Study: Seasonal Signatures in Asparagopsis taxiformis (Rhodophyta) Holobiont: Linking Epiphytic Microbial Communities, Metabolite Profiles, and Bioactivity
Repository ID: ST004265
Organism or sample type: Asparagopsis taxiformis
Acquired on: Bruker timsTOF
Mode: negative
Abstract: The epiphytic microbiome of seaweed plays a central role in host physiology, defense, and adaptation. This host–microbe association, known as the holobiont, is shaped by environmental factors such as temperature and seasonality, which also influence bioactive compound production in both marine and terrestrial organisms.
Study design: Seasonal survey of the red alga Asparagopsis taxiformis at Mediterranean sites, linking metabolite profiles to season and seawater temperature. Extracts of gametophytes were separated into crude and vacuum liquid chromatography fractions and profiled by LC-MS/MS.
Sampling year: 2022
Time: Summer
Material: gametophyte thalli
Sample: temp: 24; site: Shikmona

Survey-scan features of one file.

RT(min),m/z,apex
9.17,446.876,1.5e3
9.17,468.941,1.4e3
9.20,424.933,4.7e3
9.20,462.889,3.3e3
9.20,426.930,2.7e3
9.20,482.958,2.4e3
9.20,459.898,1.8e3
9.20,457.900,1.8e3
9.23,491.375,3.7e3
9.23,468.229,3.2e3
9.23,516.919,2.6e3
9.23,372.673,1.6e3
9.26,766.936,7.2e3
9.26,454.900,4.4e3
9.26,499.364,4.3e3
9.26,460.347,3.8e3
9.26,776.965,3.8e3
9.26,489.190,3.0e3
9.26,858.871,2.5e3
9.26,812.884,2.1e3
9.26,810.886,2.1e3
9.26,484.954,1.9e3
9.26,790.982,1.5e3
9.26,480.837,1.4e3
9.29,186.926,4.5e3
9.29,504.900,3.2e3
9.29,520.913,2.3e3
9.29,860.545,1.5e3
9.32,502.903,2.6e3
9.32,506.897,2.3e3
9.32,436.952,1.9e3
9.32,468.916,1.7e3
9.35,469.287,4.4e3
9.35,518.916,3.4e3
9.35,654.303,2.4e3
9.35,438.949,1.8e3
9.35,536.864,1.7e3
9.35,540.857,1.5e3
9.35,154.948,1.1e3
9.38,496.850,4.5e3
9.38,582.835,4.3e3
9.38,470.913,4.0e3
9.38,584.834,3.5e3
9.38,488.861,3.4e3
9.38,510.263,3.1e3
9.38,640.288,3.0e3
9.38,554.874,2.6e3
9.38,474.907,2.5e3
9.38,538.861,2.3e3
9.38,510.865,2.1e3
9.38,865.568,1.3e3
9.41,472.910,4.2e3
9.41,299.027,3.5e3
9.41,552.876,2.8e3
9.41,532.932,1.8e3
9.41,634.279,1.6e3
9.41,127.001,1.6e3
9.41,502.877,1.6e3
9.41,498.846,1.4e3
9.44,508.868,3.8e3
9.44,504.874,3.8e3
9.44,743.639,2.3e3
9.44,550.879,2.2e3
9.44,555.390,1.8e3
9.44,530.935,1.4e3
9.48,282.281,6.6e3
9.48,284.262,6.5e3
9.48,488.257,6.1e3
9.48,528.814,4.0e3
9.48,410.266,3.3e3
9.48,648.248,3.2e3
9.48,530.811,2.6e3
9.48,468.250,2.4e3
9.48,495.317,2.2e3
9.48,528.271,1.9e3
9.51,293.176,5.7e3
9.51,612.272,5.5e3
9.51,506.871,4.6e3
9.51,526.817,4.4e3
9.51,638.270,3.7e3
9.51,239.060,3.3e3
9.51,473.284,2.2e3
9.51,564.896,1.2e3
9.54,297.279,4.5e3
9.54,524.819,3.0e3
9.54,538.836,2.5e3
9.57,328.286,6.5e3
9.57,734.309,4.5e3
9.57,649.298,4.1e3
9.57,470.970,2.1e3
9.57,566.892,1.7e3
9.57,518.890,1.4e3
9.57,522.884,1.3e3
9.60,540.833,3.3e3
9.60,653.429,2.9e3
9.60,542.830,2.9e3
9.60,626.562,2.1e3
9.60,520.888,1.8e3
9.60,345.283,1.7e3
9.60,544.827,1.5e3
9.60,274.821,1.1e3
9.63,395.317,4.9e3
9.63,381.375,1.6e3
9.66,596.851,6.0e3
9.66,598.850,4.3e3
9.66,334.726,3.3e3
9.66,600.851,1.6e3
9.70,625.560,4.6e3
9.70,221.155,2.0e3
9.70,435.297,1.7e3
9.70,631.289,1.3e3
9.73,666.303,2.5e3
9.73,586.316,1.6e3
9.73,456.272,1.3e3
9.76,476.276,7.0e3
9.76,369.301,6.7e3
9.76,676.278,6.1e3
9.76,496.282,6.1e3
9.76,282.281,5.6e3
9.76,548.425,4.4e3
9.76,634.278,3.4e3
9.76,923.596,2.6e3
9.76,536.295,2.2e3
9.76,421.281,1.9e3
9.79,405.037,6.9e3
9.79,391.021,6.8e3
9.79,493.390,5.3e3
9.79,556.302,4.9e3
9.79,680.318,4.7e3
9.79,451.343,4.0e3
9.79,473.306,3.8e3
9.79,305.004,3.7e3
9.79,345.016,2.8e3
9.79,478.356,2.5e3
9.79,563.249,1.6e3
9.82,332.297,6.0e3
9.82,493.354,5.9e3
9.82,652.287,5.4e3
9.82,528.270,5.3e3
9.82,648.249,5.3e3
9.82,304.266,4.6e3
9.82,638.272,2.9e3
9.82,508.264,2.5e3
9.82,495.369,2.2e3
9.82,650.248,2.1e3
9.85,489.337,5.0e3
9.85,473.282,3.7e3
9.85,656.298,2.2e3
9.85,999.624,1.9e3
9.88,283.631,6.2e3
9.88,924.574,6.0e3
9.88,383.244,2.5e3
9.91,283.533,7.2e3
9.91,283.543,7.1e3
9.91,283.640,7.0e3
9.91,351.252,6.4e3
9.91,365.265,6.4e3
9.91,441.263,6.4e3
9.91,283.653,6.0e3
9.91,283.692,5.6e3
9.91,284.003,5.2e3
9.91,283.812,5.1e3
9.91,283.940,4.6e3
9.91,283.982,4.5e3
9.91,379.252,4.2e3
9.91,341.223,4.0e3
9.91,523.348,3.4e3
9.91,691.535,2.8e3
9.91,381.338,1.6e3
9.91,429.214,1.5e3
9.91,122.970,1.3e3
9.91,311.296,1.2e3
9.91,633.287,1.2e3
9.95,608.868,7.2e3
9.95,505.389,5.7e3
9.95,612.865,5.7e3
9.95,688.270,1.2e3
9.98,581.406,6.3e3
9.98,383.353,3.5e3
9.98,595.384,2.8e3
9.98,279.233,1.7e3
10.01,476.338,5.0e3
10.01,463.343,4.4e3
10.04,639.576,4.5e3
10.04,935.594,4.4e3
10.04,925.570,3.8e3
10.04,239.061,2.1e3
10.04,720.319,1.8e3
10.04,383.317,1.7e3
10.07,889.590,2.1e3
10.10,326.270,4.8e3
10.10,832.324,4.4e3
10.10,367.358,1.4e3
10.13,493.390,6.2e3
10.13,489.338,5.3e3
10.13,625.388,3.4e3
10.13,468.249,2.0e3
10.13,466.309,1.7e3
10.16,679.396,7.0e3
10.16,199.170,2.8e3
10.16,710.266,2.8e3
10.16,818.308,2.6e3
10.16,654.283,2.4e3
10.16,702.306,2.3e3
10.16,669.532,2.3e3
10.16,467.447,2.1e3
10.20,164.996,4.0e3
10.23,335.296,7.1e3
10.23,626.271,4.5e3
10.23,351.203,4.4e3
10.23,616.285,2.8e3
10.23,684.294,2.2e3
10.23,698.308,1.2e3
10.26,442.265,2.2e3
10.29,851.489,3.0e3
10.29,853.488,2.8e3
10.29,889.463,2.5e3
10.29,366.346,1.6e3
10.29,498.297,1.3e3
10.29,236.106,1.1e3
10.32,872.545,2.6e3
10.32,678.278,2.3e3
10.32,556.303,1.7e3
10.32,641.305,1.2e3
10.39,407.316,6.2e3
10.39,459.327,4.5e3
10.39,809.541,3.6e3
10.39,795.527,2.2e3
10.39,585.528,1.3e3
10.42,886.561,3.7e3
10.42,737.402,3.5e3
10.45,663.364,5.8e3
10.45,555.268,2.9e3
10.45,885.573,2.7e3
10.45,681.411,1.9e3
10.45,505.331,1.7e3
10.45,397.332,1.6e3
10.45,339.327,1.4e3
10.45,276.819,1.3e3
10.48,228.833,5.7e3
10.48,297.047,3.7e3
10.48,607.456,2.6e3
10.48,625.392,2.6e3
10.48,582.359,1.8e3
10.48,556.269,1.8e3
10.48,887.465,1.4e3
10.48,489.381,1.3e3
10.48,526.313,1.2e3
10.51,759.522,5.3e3
10.51,975.626,5.0e3
10.51,745.510,3.7e3
10.51,961.610,3.0e3
10.51,616.286,3.0e3
10.51,951.581,2.9e3
10.51,230.831,2.9e3
10.51,498.298,2.7e3
10.51,447.348,2.4e3
10.51,735.482,2.2e3
10.51,367.262,1.9e3
10.51,523.342,1.7e3
10.51,171.103,1.3e3
10.51,294.180,1.1e3
10.54,648.311,5.9e3
10.54,664.490,4.8e3
10.54,622.313,3.1e3
10.54,144.965,2.2e3
10.54,276.875,1.9e3
10.54,553.312,1.8e3
10.54,475.345,1.5e3
10.54,525.358,1.1e3
10.54,420.154,1.0e3
10.57,463.343,5.0e3
10.57,669.412,4.3e3
10.57,403.325,4.0e3
10.57,569.458,1.9e3
10.57,468.235,1.5e3
10.57,562.599,1.2e3
10.61,621.481,3.3e3
10.61,679.398,3.2e3
10.61,363.185,2.9e3
10.61,759.618,2.7e3
10.61,695.471,2.2e3
10.61,406.288,1.7e3
10.61,665.536,1.3e3
10.64,726.260,6.2e3
10.64,750.304,5.5e3
10.64,365.285,3.1e3
10.64,581.527,2.9e3
10.64,710.265,2.9e3
10.64,487.365,1.7e3
10.64,718.611,1.4e3
10.67,638.897,4.9e3
10.67,636.900,3.1e3
10.67,665.490,2.8e3
10.67,640.896,2.8e3
10.67,332.288,2.2e3
10.67,549.424,2.1e3
10.67,746.346,2.1e3
10.67,198.840,1.6e3
10.67,131.945,1.5e3
10.70,729.434,6.0e3
10.70,581.358,6.0e3
10.70,419.151,3.4e3
10.70,595.542,2.9e3
10.70,731.440,2.4e3
10.70,762.579,2.3e3
10.70,571.327,1.8e3
10.70,419.302,1.6e3
10.70,691.521,1.6e3
10.70,736.529,1.6e3
10.70,689.312,1.4e3
10.73,196.902,5.8e3
10.73,711.423,4.5e3
10.73,561.438,4.5e3
10.73,141.017,3.4e3
10.73,537.396,3.2e3
10.73,713.576,2.9e3
10.73,515.282,2.7e3
10.73,769.486,2.3e3
10.73,585.360,2.2e3
10.73,555.310,2.1e3
10.73,702.850,2.1e3
10.73,487.269,2.0e3
10.73,769.548,1.9e3
10.73,421.149,1.9e3
10.73,669.604,1.8e3
10.73,779.575,1.6e3
10.73,757.524,1.4e3
10.73,703.314,1.4e3
10.73,174.077,1.3e3
10.73,145.033,1.3e3
10.73,435.297,1.3e3
10.76,331.286,7.3e3
10.76,737.471,5.1e3
10.76,695.547,3.7e3
10.76,706.585,3.3e3
10.76,845.637,3.2e3
10.76,736.492,3.0e3
10.76,605.446,2.9e3
10.76,357.320,2.7e3
10.76,481.303,2.6e3
10.76,655.397,2.4e3
10.76,773.632,2.4e3
10.76,698.309,2.3e3
10.76,977.461,2.3e3
10.76,647.306,2.1e3
10.76,495.321,1.9e3
10.76,963.447,1.8e3
10.76,755.427,1.8e3
10.76,702.446,1.7e3
10.76,702.482,1.7e3
10.76,702.919,1.7e3
10.76,123.902,1.6e3
10.76,702.392,1.3e3
10.76,486.273,1.2e3
10.79,721.499,7.2e3
10.79,578.269,4.5e3
10.79,501.417,4.4e3
10.79,719.550,4.2e3
10.79,479.305,3.9e3
10.79,1211.753,3.7e3
10.79,569.329,3.3e3
10.79,709.409,2.9e3
10.79,425.185,2.7e3
10.79,367.162,2.7e3
10.79,611.383,2.6e3
10.79,531.373,2.4e3
10.79,569.283,2.0e3
10.79,719.490,2.0e3
10.79,253.094,1.9e3
10.79,320.999,1.8e3
10.79,979.464,1.8e3
10.79,765.556,1.7e3
10.83,172.958,5.4e3
10.83,755.567,5.1e3
10.83,597.368,4.9e3
10.83,821.646,4.9e3
10.83,638.287,4.3e3
10.83,383.175,2.6e3
10.83,755.529,2.4e3
10.83,1173.760,2.3e3
10.83,707.580,2.1e3
10.83,749.543,1.9e3
10.83,239.094,1.8e3
10.83,953.415,1.8e3
10.83,523.276,1.7e3
10.83,129.056,1.4e3
10.86,549.383,6.2e3
10.86,727.418,4.3e3
10.86,539.327,4.1e3
10.86,299.045,3.7e3
10.86,718.597,3.7e3
10.86,681.413,3.0e3
10.86,445.332,2.7e3
10.86,717.575,2.6e3
10.86,443.141,2.5e3
10.86,433.264,2.3e3
10.86,562.440,2.2e3
10.86,611.453,2.1e3
10.86,1026.574,1.7e3
